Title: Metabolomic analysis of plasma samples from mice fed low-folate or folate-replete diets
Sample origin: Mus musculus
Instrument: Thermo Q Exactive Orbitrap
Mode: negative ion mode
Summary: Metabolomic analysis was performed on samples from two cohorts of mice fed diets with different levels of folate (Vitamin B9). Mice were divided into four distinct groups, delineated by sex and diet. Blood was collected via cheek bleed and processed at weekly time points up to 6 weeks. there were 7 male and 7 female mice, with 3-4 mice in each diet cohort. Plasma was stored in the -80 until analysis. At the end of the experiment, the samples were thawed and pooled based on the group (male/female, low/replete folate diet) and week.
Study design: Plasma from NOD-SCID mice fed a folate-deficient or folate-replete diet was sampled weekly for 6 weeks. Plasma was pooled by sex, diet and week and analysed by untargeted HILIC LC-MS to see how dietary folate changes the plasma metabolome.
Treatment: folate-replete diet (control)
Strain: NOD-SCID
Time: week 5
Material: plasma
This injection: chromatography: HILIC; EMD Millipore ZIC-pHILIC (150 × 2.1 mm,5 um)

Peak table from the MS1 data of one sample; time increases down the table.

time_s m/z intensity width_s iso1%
1082 240.951 2.9e4 32 -
1082 150.963 2.9e4 13 -
1082 402.885 2.5e4 11 -
1082 85.752 2.3e4 15 -
1083 228.928 1.8e5 11 -
1083 270.943 1.4e5 15 -
1083 162.966 9.4e4 13 -
1083 739.263 9.0e4 24 -
1083 310.936 8.7e4 15 -
1083 122.972 6.8e4 15 -
1083 162.951 6.6e4 12 -
1083 188.932 6.1e4 14 -
1083 200.958 5.8e4 25 -
1083 277.925 5.1e4 12 -
1083 162.904 5.1e4 13 -
1083 295.406 4.6e4 11 -
1083 966.352 4.5e4 14 -
1083 163.016 4.2e4 16 -
1083 682.775 3.3e4 9 -
1083 880.718 3.0e4 13 -
1083 122.931 2.8e4 14 -
1083 836.058 2.7e4 21 -
1083 866.721 2.6e4 27 -
1085 683.444 1.6e5 21 -
1085 803.074 9.1e4 15 -
1085 767.753 7.8e4 20 -
1085 141.982 7.5e4 19 -
1085 294.898 7.4e4 12 -
1085 266.930 7.3e4 20 -
1085 758.760 6.9e4 26 -
1085 334.889 6.5e4 9 -
1085 860.388 6.2e4 14 -
1085 845.730 6.0e4 24 -
1085 909.039 5.5e4 15 -
1085 683.778 5.0e4 18 -
1085 268.919 3.7e4 8 -
1085 123.004 3.2e4 13 -
1085 735.757 3.2e4 19 -
1085 229.025 3.0e4 12 -
1085 351.891 3.0e4 18 -
1085 99.007 2.8e4 21 -
1085 438.866 2.7e4 12 -
1085 103.414 2.5e4 9 -
1085 168.973 2.5e4 16 -
1085 73.978 2.4e4 21 -
1085 78.967 2.3e4 8 -
1086 789.409 2.4e5 24 15
1086 860.053 2.1e5 22 -
1086 401.371 1.3e5 27 -
1086 207.954 1.0e5 15 -
1086 441.865 1.0e5 18 -
1086 666.283 9.1e4 25 -
1086 931.698 8.4e4 18 -
1086 838.397 7.4e4 22 125
1086 547.829 5.2e4 20 -
1086 909.373 3.4e4 12 -
1086 356.905 2.6e4 15 -
1086 110.073 2.4e4 20 -
1086 478.859 2.3e4 19 -
1087 825.064 9.9e4 14 -
1087 719.267 9.0e4 21 -
1087 895.707 7.2e4 15 -
1087 306.922 5.8e4 20 -
1087 580.314 5.1e4 27 -
1087 914.702 3.4e4 21 -
1087 482.872 3.4e4 19 -
1087 813.739 2.5e4 14 -
1087 830.055 2.4e4 14 -
1087 356.886 2.1e4 17 -
1088 979.348 4.7e4 20 -
1088 800.733 2.9e4 9 -
1089 100.987 6.1e4 5 -
1089 666.784 5.9e4 26 -
1089 760.756 4.5e4 27 -
1090 819.406 7.1e4 7 -
1090 713.440 4.2e4 7 -
1090 331.895 2.6e4 14 -
1092 854.729 5.6e4 8 -
1092 890.050 3.5e4 7 -
1092 794.733 3.2e4 11 -
1093 889.723 6.2e4 11 -
1093 762.094 5.8e4 10 -
1093 779.735 5.3e4 11 40
1093 808.064 4.6e4 12 -
1093 748.764 3.8e4 11 -
1093 903.379 3.6e4 7 -
1093 942.705 3.3e4 11 -
1093 866.050 3.0e4 6 -
1093 922.707 2.9e4 7 -
1094 730.775 1.2e5 7 -
1094 657.795 1.1e5 10 -
1094 763.763 9.9e4 10 -
1094 836.742 9.7e4 7 -
1094 571.826 8.6e4 10 -
1094 783.758 8.4e4 10 94
1094 816.744 8.0e4 7 -
1094 868.061 5.8e4 6 -
1094 869.727 5.4e4 10 -
1094 832.736 5.4e4 7 -
1094 797.416 5.0e4 7 -
1094 784.757 3.4e4 11 -
1094 792.092 3.3e4 8 -
1094 905.696 3.1e4 12 79
1094 885.700 3.0e4 12 -
1094 975.692 2.9e4 6 -
1094 373.886 2.3e4 17 -
1095 604.811 1.2e5 10 -
1095 677.793 1.1e5 7 19
1095 125.900 9.9e4 13 -
1095 620.787 5.0e4 16 -
1095 518.842 4.9e4 11 -
1095 673.771 4.8e4 13 -
1095 693.767 4.3e4 19 -
1095 567.804 3.9e4 14 -
1095 884.725 2.8e4 6 -
1095 360.398 2.6e4 5 -
1095 778.761 2.4e4 6 -
1095 303.234 2.2e4 11 -
1096 359.896 2.2e5 10 -
1096 551.828 1.2e5 10 -
1096 710.779 1.1e5 10 -
1096 702.792 9.8e4 10 -
1096 624.809 8.9e4 10 -
1096 881.737 3.7e4 5 -
1096 946.671 3.6e4 23 -
1096 755.776 3.5e4 8 -
1096 393.384 3.1e4 8 62
1098 392.882 2.4e5 10 8
1098 339.900 2.0e5 10 -
1098 596.825 1.7e5 13 16
1098 808.758 1.6e5 10 17
1098 914.723 1.1e5 10 -
1098 530.852 9.0e4 13 -
1098 286.917 7.8e4 11 -
1098 840.706 7.2e4 13 -
1098 640.783 7.2e4 11 -
1098 375.870 7.1e4 11 -
1098 649.808 5.6e4 6 -
1098 296.941 5.4e4 12 -
1098 775.771 4.6e4 8 -
1098 722.788 4.0e4 10 -
1098 587.800 3.7e4 17 -
1098 828.754 3.7e4 7 -
1098 445.864 3.6e4 12 -
1098 726.750 3.2e4 13 -
1098 106.994 3.0e4 22 -
1098 383.895 2.8e4 19 -
1098 359.396 2.8e4 11 -
1099 424.888 2.1e5 13 -
1099 490.860 1.4e5 13 -
1099 252.951 1.2e5 13 -
1099 408.856 1.1e5 13 -
1099 355.874 8.7e4 10 -
1099 628.774 8.1e4 14 -
1099 351.909 8.0e4 10 -
1099 331.913 7.5e4 10 -
1099 543.841 7.2e4 10 -
1099 792.784 6.1e4 10 -
1099 125.005 5.4e4 19 -
1099 616.823 5.2e4 10 -
1099 563.839 4.9e4 8 30
1099 669.804 4.8e4 10 -
1099 510.856 3.4e4 8 -
1099 317.923 3.3e4 18 -
1099 535.854 2.8e4 7 -
1099 588.838 2.8e4 10 -
1099 641.821 2.4e4 6 -
1099 661.817 2.3e4 6 -
1099 502.868 2.2e4 10 -
1100 522.807 9.3e4 21 -
1100 580.851 7.2e4 11 -
1100 376.908 5.8e4 10 -
1100 562.801 5.8e4 19 -
1100 734.739 4.9e4 14 -
1100 898.750 4.7e4 8 -
1100 686.818 3.1e4 8 -
1100 882.775 2.6e4 7 -
1101 125.900 7.5e4 5 -
1101 343.923 4.3e4 7 -
1101 514.878 3.9e4 11 -
1101 595.787 2.7e4 12 51
1101 323.926 2.2e4 7 -
1101 694.805 2.2e4 6 -
1102 368.922 1.2e5 11 -
1102 302.949 1.0e5 13 -
1102 408.914 7.2e4 12 -
1102 474.886 5.6e4 11 -
1102 236.978 4.4e4 10 -
1102 211.958 4.1e4 21 -
1102 145.986 3.5e4 16 -
1102 564.877 3.4e4 7 -
1102 195.984 2.3e4 13 -
1102 656.757 2.3e4 12 -
1102 458.912 2.2e4 6 -
1102 367.921 2.2e4 15 -
1104 416.843 2.6e5 24 8
1104 350.871 2.5e5 37 5
1104 456.836 1.3e5 21 -
1104 262.957 6.8e4 16 -
1104 166.052 3.6e4 35 -
